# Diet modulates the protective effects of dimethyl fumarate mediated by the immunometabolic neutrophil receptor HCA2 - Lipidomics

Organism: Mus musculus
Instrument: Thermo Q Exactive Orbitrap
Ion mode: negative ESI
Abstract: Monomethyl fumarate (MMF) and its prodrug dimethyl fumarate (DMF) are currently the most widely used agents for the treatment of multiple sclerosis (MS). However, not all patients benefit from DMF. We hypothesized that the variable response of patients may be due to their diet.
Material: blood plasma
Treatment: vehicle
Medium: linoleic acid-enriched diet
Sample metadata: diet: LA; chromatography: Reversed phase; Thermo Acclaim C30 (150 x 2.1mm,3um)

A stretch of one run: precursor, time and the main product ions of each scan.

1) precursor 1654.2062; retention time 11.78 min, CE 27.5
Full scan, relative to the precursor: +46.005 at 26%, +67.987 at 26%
Ion at 135.636, int. 242; Ion at 163.947, int. 230; Ion at 178.348, int. 280; Ion at 208.289, int. 279
Ion at 227.277, int. 336; Ion at 269.249, int. 476; Ion at 281.249, int. 999; Ion at 283.264, int. 768
Ion at 316.131, int. 315; Ion at 329.249, int. 925; Ion at 523.613, int. 381; Ion at 758.572, int. 518
Ion at 872.560, int. 427

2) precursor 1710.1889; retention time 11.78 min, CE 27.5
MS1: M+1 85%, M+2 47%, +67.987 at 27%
Ion at 302.412, int. 527; Ion at 399.239, int. 713; Ion at 545.926, int. 576; Ion at 633.802, int. 759
Ion at 754.554, int. 642; Ion at 1189.637, int. 999

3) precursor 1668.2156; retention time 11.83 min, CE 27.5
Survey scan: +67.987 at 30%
Ion at 283.264, int. 371; Ion at 283.293, int. 22; Ion at 305.212, int. 25; Ion at 305.249, int. 999
Ion at 508.343, int. 67; Ion at 796.588, int. 309

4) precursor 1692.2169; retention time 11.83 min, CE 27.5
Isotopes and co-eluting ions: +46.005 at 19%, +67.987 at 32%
Ion at 168.044, int. 72; Ion at 283.233, int. 42; Ion at 283.264, int. 786; Ion at 284.267, int. 158
Ion at 285.259, int. 145; Ion at 305.249, int. 999; Ion at 306.252, int. 199; Ion at 329.249, int. 642
Ion at 330.251, int. 157; Ion at 508.342, int. 169; Ion at 796.592, int. 171; Ion at 797.590, int. 167
Ion at 820.586, int. 159; Ion at 821.591, int. 138

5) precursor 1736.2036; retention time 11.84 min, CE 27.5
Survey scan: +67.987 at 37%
Ion at 141.624, int. 163; Ion at 181.646, int. 159; Ion at 183.148, int. 149; Ion at 187.099, int. 167
Ion at 266.155, int. 202; Ion at 283.264, int. 389; Ion at 305.249, int. 999; Ion at 306.252, int. 249
Ion at 412.707, int. 247; Ion at 498.304, int. 252; Ion at 620.371, int. 255; Ion at 711.029, int. 285
Ion at 797.605, int. 339; Ion at 1164.422, int. 313

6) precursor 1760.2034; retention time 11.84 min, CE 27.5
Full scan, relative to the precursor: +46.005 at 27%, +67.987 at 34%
Ion at 137.712, int. 374; Ion at 160.734, int. 451; Ion at 163.703, int. 555; Ion at 212.054, int. 522
Ion at 277.088, int. 563; Ion at 283.265, int. 715; Ion at 305.249, int. 882; Ion at 475.282, int. 675
Ion at 803.377, int. 742; Ion at 1624.723, int. 999

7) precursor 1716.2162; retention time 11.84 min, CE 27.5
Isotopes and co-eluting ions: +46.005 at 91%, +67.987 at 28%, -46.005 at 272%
Ion at 129.597, int. 89; Ion at 134.392, int. 90; Ion at 139.498, int. 75; Ion at 183.138, int. 103
Ion at 224.072, int. 122; Ion at 224.161, int. 110; Ion at 240.370, int. 121; Ion at 266.102, int. 116
Ion at 283.265, int. 553; Ion at 285.258, int. 261; Ion at 329.249, int. 999; Ion at 508.339, int. 162
Ion at 581.910, int. 154; Ion at 820.586, int. 462

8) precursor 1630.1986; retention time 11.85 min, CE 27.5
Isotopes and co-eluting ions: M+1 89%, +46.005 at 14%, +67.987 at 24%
Ion at 185.980, int. 95; Ion at 267.234, int. 209; Ion at 269.249, int. 223; Ion at 281.249, int. 529
Ion at 283.265, int. 500; Ion at 305.250, int. 999; Ion at 339.337, int. 121; Ion at 637.819, int. 142
Ion at 680.004, int. 135; Ion at 758.571, int. 341; Ion at 796.587, int. 280; Ion at 824.944, int. 143
Ion at 934.325, int. 139; Ion at 1064.583, int. 155

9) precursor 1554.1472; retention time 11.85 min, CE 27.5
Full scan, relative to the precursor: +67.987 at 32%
Ion at 194.611, int. 62; Ion at 279.234, int. 999; Ion at 283.264, int. 304; Ion at 538.825, int. 91
Ion at 694.333, int. 108; Ion at 742.528, int. 133; Ion at 978.362, int. 100; Ion at 1471.127, int. 113

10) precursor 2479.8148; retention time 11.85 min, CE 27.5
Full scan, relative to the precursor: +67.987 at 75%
Ion at 172.486, int. 88; Ion at 204.762, int. 102; Ion at 270.677, int. 126; Ion at 283.265, int. 415
Ion at 305.248, int. 999; Ion at 306.254, int. 121; Ion at 306.753, int. 92; Ion at 796.587, int. 498
Ion at 797.585, int. 166

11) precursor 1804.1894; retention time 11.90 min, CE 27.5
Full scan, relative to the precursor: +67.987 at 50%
Ion at 145.360, int. 527; Ion at 154.965, int. 539; Ion at 255.019, int. 626; Ion at 305.606, int. 596
Ion at 315.143, int. 618; Ion at 868.751, int. 821; Ion at 906.906, int. 999

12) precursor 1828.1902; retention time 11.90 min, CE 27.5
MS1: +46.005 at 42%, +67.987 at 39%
Ion at 177.155, int. 510; Ion at 258.346, int. 601; Ion at 259.245, int. 555; Ion at 274.376, int. 599
Ion at 399.482, int. 718; Ion at 495.860, int. 703; Ion at 1175.515, int. 940; Ion at 1324.290, int. 999

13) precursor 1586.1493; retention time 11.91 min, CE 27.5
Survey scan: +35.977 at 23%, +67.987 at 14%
Ion at 135.914, int. 174; Ion at 180.032, int. 214; Ion at 181.282, int. 196; Ion at 185.008, int. 193
Ion at 218.347, int. 212; Ion at 283.243, int. 539; Ion at 327.233, int. 999; Ion at 464.314, int. 308
Ion at 467.458, int. 288; Ion at 598.558, int. 254; Ion at 672.994, int. 276; Ion at 774.552, int. 571
Ion at 849.884, int. 279; Ion at 1294.328, int. 331

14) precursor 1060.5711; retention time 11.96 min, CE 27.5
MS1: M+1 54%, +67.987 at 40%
Ion at 91.975, int. 196; Ion at 91.980, int. 47; Ion at 112.987, int. 999; Ion at 147.038, int. 59
Ion at 155.882, int. 56; Ion at 180.973, int. 70; Ion at 190.908, int. 53; Ion at 216.096, int. 59
Ion at 462.984, int. 57; Ion at 503.172, int. 58; Ion at 713.642, int. 56; Ion at 932.482, int. 60

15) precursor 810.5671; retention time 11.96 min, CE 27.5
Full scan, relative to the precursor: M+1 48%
Ion at 91.976, int. 330; Ion at 144.070, int. 75; Ion at 174.206, int. 64; Ion at 232.191, int. 73
Ion at 279.234, int. 317; Ion at 283.265, int. 83; Ion at 303.233, int. 999; Ion at 414.381, int. 72
Ion at 421.923, int. 73; Ion at 652.611, int. 103

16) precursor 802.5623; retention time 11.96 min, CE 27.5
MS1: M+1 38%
Ion at 91.977, int. 388; Ion at 116.076, int. 95; Ion at 174.869, int. 123; Ion at 255.233, int. 254
Ion at 279.233, int. 999; Ion at 459.013, int. 128; Ion at 597.693, int. 124; Ion at 662.224, int. 148

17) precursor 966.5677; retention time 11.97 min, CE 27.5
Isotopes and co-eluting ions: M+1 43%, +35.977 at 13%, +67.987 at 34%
Ion at 91.973, int. 566; Ion at 112.987, int. 999; Ion at 189.204, int. 138; Ion at 224.202, int. 137
Ion at 431.344, int. 176; Ion at 736.975, int. 182; Ion at 891.680, int. 180

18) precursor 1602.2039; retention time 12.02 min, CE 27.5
Ion at 127.609, int. 124; Ion at 143.431, int. 135; Ion at 152.264, int. 114; Ion at 163.132, int. 106
Ion at 172.302, int. 144; Ion at 172.417, int. 110; Ion at 198.048, int. 127; Ion at 242.817, int. 153
Ion at 255.233, int. 740; Ion at 283.264, int. 206; Ion at 305.249, int. 999; Ion at 730.574, int. 389
Ion at 796.593, int. 226; Ion at 1141.153, int. 203

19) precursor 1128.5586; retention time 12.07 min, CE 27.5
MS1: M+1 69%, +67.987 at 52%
Ion at 91.972, int. 204; Ion at 91.978, int. 409; Ion at 112.987, int. 999; Ion at 180.975, int. 126
Ion at 219.187, int. 68; Ion at 260.029, int. 79; Ion at 332.050, int. 77; Ion at 347.945, int. 69
Ion at 353.245, int. 77; Ion at 566.385, int. 87; Ion at 1113.299, int. 105

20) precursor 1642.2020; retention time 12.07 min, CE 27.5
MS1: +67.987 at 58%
Ion at 119.915, int. 208; Ion at 122.617, int. 169; Ion at 165.898, int. 199; Ion at 203.909, int. 220
Ion at 216.494, int. 220; Ion at 279.233, int. 659; Ion at 283.264, int. 685; Ion at 305.249, int. 999
Ion at 306.252, int. 432; Ion at 308.685, int. 263; Ion at 341.900, int. 274; Ion at 601.724, int. 288
Ion at 971.611, int. 336; Ion at 1585.580, int. 382

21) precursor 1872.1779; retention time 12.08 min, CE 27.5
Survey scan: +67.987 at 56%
Ion at 129.480, int. 530; Ion at 212.202, int. 659; Ion at 218.729, int. 545; Ion at 223.475, int. 597
Ion at 419.756, int. 872; Ion at 447.591, int. 721; Ion at 457.233, int. 798; Ion at 1129.857, int. 999

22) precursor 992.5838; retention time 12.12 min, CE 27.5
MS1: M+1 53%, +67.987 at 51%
Ion at 91.973, int. 128; Ion at 112.987, int. 999; Ion at 437.471, int. 27; Ion at 528.345, int. 27
Ion at 827.928, int. 29; Ion at 929.707, int. 24

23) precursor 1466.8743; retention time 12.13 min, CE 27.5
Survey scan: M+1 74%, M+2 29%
Ion at 306.083, int. 599; Ion at 422.188, int. 243; Ion at 449.294, int. 250; Ion at 523.023, int. 231
Ion at 810.703, int. 239; Ion at 1128.441, int. 385; Ion at 1449.876, int. 307; Ion at 1466.871, int. 999

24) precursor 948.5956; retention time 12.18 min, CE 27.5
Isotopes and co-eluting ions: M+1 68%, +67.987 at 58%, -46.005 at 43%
Ion at 76.735, int. 174; Ion at 78.574, int. 162; Ion at 91.973, int. 180; Ion at 112.987, int. 999
Ion at 117.249, int. 185; Ion at 157.436, int. 175; Ion at 160.321, int. 165; Ion at 346.677, int. 224

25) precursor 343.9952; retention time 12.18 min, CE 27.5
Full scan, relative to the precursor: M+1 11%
Ion at 72.920, int. 367; Ion at 91.977, int. 544; Ion at 103.921, int. 360; Ion at 127.109, int. 345
Ion at 131.103, int. 410; Ion at 150.062, int. 360; Ion at 300.005, int. 999

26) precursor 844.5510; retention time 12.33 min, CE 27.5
Ion at 91.977, int. 78; Ion at 168.044, int. 49; Ion at 279.233, int. 999; Ion at 281.249, int. 62
Ion at 283.241, int. 58; Ion at 283.269, int. 119; Ion at 293.248, int. 414; Ion at 295.264, int. 35
Ion at 297.280, int. 313; Ion at 307.264, int. 35; Ion at 327.233, int. 157; Ion at 466.331, int. 61
Ion at 522.358, int. 44; Ion at 784.587, int. 86

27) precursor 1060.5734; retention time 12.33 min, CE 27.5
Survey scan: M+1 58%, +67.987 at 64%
Ion at 91.977, int. 420; Ion at 111.961, int. 74; Ion at 112.987, int. 999; Ion at 182.203, int. 79
Ion at 227.769, int. 86; Ion at 285.077, int. 74; Ion at 293.093, int. 70; Ion at 343.880, int. 73
Ion at 354.823, int. 69; Ion at 434.666, int. 68

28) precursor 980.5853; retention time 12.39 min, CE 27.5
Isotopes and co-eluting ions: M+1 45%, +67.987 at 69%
Ion at 91.973, int. 186; Ion at 91.979, int. 172; Ion at 101.938, int. 76; Ion at 112.987, int. 999
Ion at 302.169, int. 75; Ion at 312.704, int. 73; Ion at 327.234, int. 108; Ion at 367.415, int. 98
Ion at 425.382, int. 85; Ion at 478.384, int. 117; Ion at 534.975, int. 95; Ion at 536.684, int. 92
Ion at 661.082, int. 90; Ion at 967.702, int. 121

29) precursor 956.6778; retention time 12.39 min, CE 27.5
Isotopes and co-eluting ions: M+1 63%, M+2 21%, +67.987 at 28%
Ion at 91.978, int. 412; Ion at 255.233, int. 428; Ion at 284.147, int. 147; Ion at 301.065, int. 158
Ion at 303.233, int. 999; Ion at 313.990, int. 151; Ion at 737.666, int. 150; Ion at 953.481, int. 175

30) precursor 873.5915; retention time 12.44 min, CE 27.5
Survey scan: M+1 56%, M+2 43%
Ion at 61.988, int. 999; Ion at 91.978, int. 186; Ion at 112.987, int. 101; Ion at 241.012, int. 141
Ion at 305.249, int. 446; Ion at 405.278, int. 126; Ion at 437.786, int. 91; Ion at 590.868, int. 91
Ion at 873.587, int. 227

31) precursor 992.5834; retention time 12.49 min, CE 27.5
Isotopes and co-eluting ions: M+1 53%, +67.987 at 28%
Ion at 84.031, int. 37; Ion at 91.973, int. 216; Ion at 91.979, int. 75; Ion at 92.008, int. 33
Ion at 112.987, int. 999; Ion at 318.878, int. 32; Ion at 331.250, int. 37; Ion at 376.219, int. 35
Ion at 887.337, int. 39

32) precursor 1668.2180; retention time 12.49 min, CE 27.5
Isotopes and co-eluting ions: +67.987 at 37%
Ion at 168.044, int. 21; Ion at 224.070, int. 21; Ion at 261.257, int. 22; Ion at 283.236, int. 31
Ion at 283.265, int. 302; Ion at 284.267, int. 69; Ion at 305.213, int. 29; Ion at 305.249, int. 999
Ion at 305.284, int. 27; Ion at 306.252, int. 226; Ion at 508.339, int. 100; Ion at 509.355, int. 23
Ion at 796.586, int. 218; Ion at 797.591, int. 188

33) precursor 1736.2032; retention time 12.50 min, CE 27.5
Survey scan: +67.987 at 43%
Ion at 119.914, int. 169; Ion at 140.453, int. 163; Ion at 182.700, int. 174; Ion at 249.050, int. 202
Ion at 271.339, int. 228; Ion at 283.266, int. 281; Ion at 305.248, int. 999; Ion at 382.835, int. 256
Ion at 424.916, int. 244; Ion at 436.358, int. 258; Ion at 450.275, int. 324; Ion at 505.350, int. 340
Ion at 555.976, int. 331; Ion at 772.461, int. 296

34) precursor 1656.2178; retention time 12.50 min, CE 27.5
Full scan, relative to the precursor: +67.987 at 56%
Ion at 177.597, int. 155; Ion at 178.760, int. 155; Ion at 227.261, int. 157; Ion at 228.242, int. 170
Ion at 279.234, int. 999; Ion at 283.265, int. 313; Ion at 297.282, int. 339; Ion at 305.250, int. 821
Ion at 306.252, int. 241; Ion at 317.953, int. 202; Ion at 491.033, int. 207; Ion at 594.156, int. 224
Ion at 717.912, int. 209; Ion at 1473.722, int. 233

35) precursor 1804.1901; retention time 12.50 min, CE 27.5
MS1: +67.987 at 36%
Ion at 138.355, int. 560; Ion at 238.453, int. 659; Ion at 295.073, int. 692; Ion at 330.074, int. 648
Ion at 419.321, int. 880; Ion at 488.989, int. 822; Ion at 608.585, int. 781; Ion at 1051.608, int. 999
Ion at 1646.694, int. 948

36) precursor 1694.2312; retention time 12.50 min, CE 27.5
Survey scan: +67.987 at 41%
Ion at 152.424, int. 131; Ion at 176.381, int. 130; Ion at 283.265, int. 405; Ion at 305.248, int. 999
Ion at 331.265, int. 537; Ion at 413.148, int. 212; Ion at 484.343, int. 200; Ion at 560.526, int. 192
Ion at 733.198, int. 212; Ion at 822.607, int. 410; Ion at 1066.963, int. 287; Ion at 1502.527, int. 258

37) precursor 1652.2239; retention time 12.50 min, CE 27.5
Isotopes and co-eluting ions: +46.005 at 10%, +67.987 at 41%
Ion at 150.425, int. 200; Ion at 160.555, int. 211; Ion at 166.265, int. 218; Ion at 235.675, int. 287
Ion at 285.629, int. 241; Ion at 303.233, int. 648; Ion at 305.249, int. 999; Ion at 305.525, int. 247
Ion at 327.681, int. 249; Ion at 328.957, int. 283; Ion at 608.436, int. 351; Ion at 780.587, int. 438
Ion at 1224.656, int. 399; Ion at 1542.296, int. 415

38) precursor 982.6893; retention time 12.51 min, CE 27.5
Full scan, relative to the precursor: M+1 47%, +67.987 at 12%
Ion at 91.977, int. 826; Ion at 149.974, int. 272; Ion at 281.248, int. 515; Ion at 303.233, int. 999
Ion at 348.167, int. 227; Ion at 357.770, int. 235; Ion at 979.524, int. 330

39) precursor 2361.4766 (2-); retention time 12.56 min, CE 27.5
Ion at 353.550, int. 83; Ion at 364.814, int. 67; Ion at 504.180, int. 68; Ion at 603.421, int. 76
Ion at 912.916, int. 75; Ion at 998.050, int. 80; Ion at 1173.794, int. 128; Ion at 1301.807, int. 88
Ion at 1480.892, int. 999; Ion at 1481.889, int. 428; Ion at 1966.378, int. 97; Ion at 2409.873, int. 97
Ion at 2433.220, int. 109; Ion at 3550.628, int. 92

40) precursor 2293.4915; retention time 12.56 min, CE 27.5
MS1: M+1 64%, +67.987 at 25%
Ion at 158.047, int. 57; Ion at 164.550, int. 32; Ion at 199.606, int. 32; Ion at 262.094, int. 45
Ion at 306.084, int. 535; Ion at 307.087, int. 55; Ion at 324.130, int. 32; Ion at 808.664, int. 48
Ion at 970.720, int. 86; Ion at 973.176, int. 41; Ion at 1173.796, int. 199; Ion at 1174.798, int. 54
Ion at 1480.890, int. 999; Ion at 1481.895, int. 403

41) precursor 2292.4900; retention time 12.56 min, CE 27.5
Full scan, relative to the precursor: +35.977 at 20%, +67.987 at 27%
Ion at 158.046, int. 59; Ion at 186.530, int. 52; Ion at 251.737, int. 67; Ion at 306.083, int. 320
Ion at 357.753, int. 79; Ion at 384.522, int. 72; Ion at 1173.809, int. 205; Ion at 1480.886, int. 999

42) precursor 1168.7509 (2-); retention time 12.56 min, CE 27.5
Ion at 177.451, int. 191; Ion at 185.117, int. 166; Ion at 271.755, int. 229; Ion at 304.277, int. 224
Ion at 305.250, int. 999; Ion at 310.570, int. 223; Ion at 399.009, int. 240; Ion at 602.243, int. 267
Ion at 797.599, int. 476; Ion at 1189.266, int. 308; Ion at 1480.887, int. 849; Ion at 1481.900, int. 341
Ion at 2011.645, int. 368; Ion at 2296.835, int. 375

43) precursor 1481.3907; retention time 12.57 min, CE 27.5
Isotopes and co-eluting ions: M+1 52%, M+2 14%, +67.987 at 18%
Ion at 113.026, int. 89; Ion at 116.037, int. 82; Ion at 143.036, int. 60; Ion at 154.052, int. 74
Ion at 158.047, int. 221; Ion at 179.057, int. 52; Ion at 218.068, int. 73; Ion at 262.093, int. 92
Ion at 306.083, int. 999; Ion at 307.087, int. 72; Ion at 646.615, int. 86; Ion at 970.719, int. 91
Ion at 1173.801, int. 168; Ion at 1174.804, int. 90

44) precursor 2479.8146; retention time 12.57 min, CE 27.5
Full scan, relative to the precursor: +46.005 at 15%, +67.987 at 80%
Ion at 171.975, int. 65; Ion at 175.878, int. 71; Ion at 198.111, int. 85; Ion at 230.894, int. 86
Ion at 283.264, int. 384; Ion at 305.249, int. 999; Ion at 342.019, int. 98; Ion at 372.558, int. 99
Ion at 506.766, int. 213; Ion at 621.439, int. 129; Ion at 739.395, int. 132; Ion at 761.839, int. 148
Ion at 796.589, int. 348; Ion at 2282.723, int. 163

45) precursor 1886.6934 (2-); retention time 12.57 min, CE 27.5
Ion at 306.084, int. 261; Ion at 875.381, int. 75; Ion at 970.724, int. 76; Ion at 1093.975, int. 78
Ion at 1105.471, int. 70; Ion at 1173.802, int. 74; Ion at 1440.319, int. 73; Ion at 1480.887, int. 999
Ion at 1481.887, int. 410; Ion at 1571.610, int. 75; Ion at 1572.049, int. 76; Ion at 1792.183, int. 70
Ion at 1829.891, int. 80; Ion at 2091.298, int. 85

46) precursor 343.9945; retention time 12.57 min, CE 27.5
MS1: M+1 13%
Ion at 91.976, int. 999; Ion at 92.088, int. 306; Ion at 97.853, int. 207; Ion at 205.858, int. 250
Ion at 268.222, int. 256; Ion at 300.005, int. 746; Ion at 343.996, int. 581

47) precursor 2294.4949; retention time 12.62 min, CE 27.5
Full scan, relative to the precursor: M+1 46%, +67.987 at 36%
Ion at 158.047, int. 85; Ion at 306.083, int. 721; Ion at 524.030, int. 85; Ion at 663.946, int. 94
Ion at 811.585, int. 91; Ion at 970.704, int. 122; Ion at 1173.802, int. 195; Ion at 1174.809, int. 211
Ion at 1480.890, int. 692; Ion at 1481.888, int. 999; Ion at 1482.890, int. 202; Ion at 1489.415, int. 107
Ion at 1817.723, int. 89; Ion at 1981.306, int. 121

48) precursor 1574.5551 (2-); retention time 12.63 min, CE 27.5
Ion at 259.834, int. 116; Ion at 283.264, int. 315; Ion at 305.249, int. 999; Ion at 306.083, int. 441
Ion at 306.252, int. 262; Ion at 654.345, int. 120; Ion at 796.591, int. 431; Ion at 797.596, int. 210
Ion at 1173.782, int. 201; Ion at 1239.046, int. 168; Ion at 1324.063, int. 141; Ion at 1480.881, int. 597
Ion at 1481.898, int. 828; Ion at 1739.688, int. 151

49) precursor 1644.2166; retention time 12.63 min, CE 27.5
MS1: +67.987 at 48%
Ion at 125.360, int. 161; Ion at 167.669, int. 191; Ion at 281.249, int. 524; Ion at 283.265, int. 707
Ion at 305.250, int. 999; Ion at 309.277, int. 352; Ion at 683.292, int. 340; Ion at 910.878, int. 370
Ion at 989.003, int. 334; Ion at 1100.449, int. 359; Ion at 1152.761, int. 391

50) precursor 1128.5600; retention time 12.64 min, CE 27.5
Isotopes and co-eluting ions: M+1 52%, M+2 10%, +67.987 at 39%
Ion at 88.903, int. 115; Ion at 91.971, int. 245; Ion at 91.978, int. 699; Ion at 112.987, int. 999
Ion at 118.903, int. 105; Ion at 126.954, int. 104; Ion at 180.901, int. 102; Ion at 180.974, int. 240
Ion at 554.929, int. 111; Ion at 995.489, int. 122

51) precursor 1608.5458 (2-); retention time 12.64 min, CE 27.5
Ion at 260.235, int. 172; Ion at 273.224, int. 183; Ion at 297.990, int. 217; Ion at 306.085, int. 348
Ion at 520.670, int. 243; Ion at 1024.365, int. 306; Ion at 1480.896, int. 999; Ion at 1481.902, int. 782
Ion at 1732.857, int. 381; Ion at 2345.485, int. 368; Ion at 2668.832, int. 399

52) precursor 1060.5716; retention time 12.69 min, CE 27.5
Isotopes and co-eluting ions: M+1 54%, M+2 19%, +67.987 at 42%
Ion at 91.976, int. 241; Ion at 112.987, int. 999; Ion at 166.045, int. 54; Ion at 170.222, int. 47
Ion at 185.081, int. 54; Ion at 211.221, int. 55; Ion at 243.255, int. 49; Ion at 298.946, int. 56
Ion at 300.755, int. 57; Ion at 827.200, int. 54; Ion at 884.307, int. 55

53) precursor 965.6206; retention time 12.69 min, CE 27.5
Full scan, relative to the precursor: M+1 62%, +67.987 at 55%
Ion at 91.975, int. 390; Ion at 112.987, int. 999; Ion at 207.934, int. 120; Ion at 221.004, int. 100
Ion at 225.793, int. 91; Ion at 307.685, int. 104; Ion at 378.747, int. 107; Ion at 562.710, int. 104
Ion at 659.729, int. 106; Ion at 769.625, int. 162; Ion at 770.086, int. 102

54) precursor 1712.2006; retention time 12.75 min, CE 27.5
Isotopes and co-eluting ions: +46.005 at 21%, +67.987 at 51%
Ion at 126.755, int. 464; Ion at 198.333, int. 517; Ion at 204.545, int. 541; Ion at 206.841, int. 514
Ion at 239.829, int. 577; Ion at 487.831, int. 668; Ion at 496.889, int. 947; Ion at 499.204, int. 676
Ion at 510.915, int. 724; Ion at 546.054, int. 810; Ion at 546.773, int. 708; Ion at 764.183, int. 720
Ion at 1217.097, int. 999; Ion at 1465.811, int. 861

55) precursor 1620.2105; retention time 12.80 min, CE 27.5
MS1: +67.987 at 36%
Ion at 168.044, int. 26; Ion at 255.235, int. 30; Ion at 281.249, int. 999; Ion at 283.264, int. 321
Ion at 309.280, int. 58; Ion at 508.343, int. 53; Ion at 772.587, int. 386

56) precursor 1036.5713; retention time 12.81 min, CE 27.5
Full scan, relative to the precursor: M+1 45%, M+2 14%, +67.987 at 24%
Ion at 78.976, int. 102; Ion at 91.972, int. 210; Ion at 91.978, int. 170; Ion at 110.019, int. 93
Ion at 112.987, int. 999; Ion at 376.400, int. 107; Ion at 595.859, int. 116

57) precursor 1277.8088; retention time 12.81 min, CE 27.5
Ion at 91.975, int. 999; Ion at 133.084, int. 422; Ion at 259.063, int. 452; Ion at 273.195, int. 499
Ion at 278.164, int. 430; Ion at 306.084, int. 878; Ion at 615.738, int. 448; Ion at 1057.984, int. 526
Ion at 1140.273, int. 462; Ion at 1277.827, int. 942

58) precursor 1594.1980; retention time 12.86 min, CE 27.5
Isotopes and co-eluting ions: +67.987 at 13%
Ion at 181.287, int. 65; Ion at 231.767, int. 63; Ion at 255.234, int. 666; Ion at 256.674, int. 63
Ion at 281.249, int. 999; Ion at 283.264, int. 814; Ion at 316.445, int. 61; Ion at 362.449, int. 60
Ion at 615.040, int. 83; Ion at 744.609, int. 93; Ion at 745.601, int. 104; Ion at 746.568, int. 330
Ion at 772.586, int. 381; Ion at 890.200, int. 81

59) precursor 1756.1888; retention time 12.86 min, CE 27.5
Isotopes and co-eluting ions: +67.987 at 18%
Ion at 209.955, int. 542; Ion at 228.104, int. 566; Ion at 272.852, int. 680; Ion at 341.528, int. 646
Ion at 390.657, int. 685; Ion at 413.057, int. 659; Ion at 484.548, int. 834; Ion at 692.643, int. 983
Ion at 833.034, int. 999; Ion at 1065.073, int. 850; Ion at 1070.359, int. 842; Ion at 1386.867, int. 774

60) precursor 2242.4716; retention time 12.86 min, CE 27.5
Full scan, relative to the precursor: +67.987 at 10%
Ion at 173.363, int. 59; Ion at 180.363, int. 62; Ion at 195.835, int. 65; Ion at 205.126, int. 73
Ion at 228.894, int. 88; Ion at 255.801, int. 70; Ion at 306.082, int. 667; Ion at 394.753, int. 89
Ion at 638.197, int. 111; Ion at 1147.791, int. 240; Ion at 1287.252, int. 115; Ion at 1454.884, int. 999
Ion at 1455.887, int. 523; Ion at 1852.769, int. 130
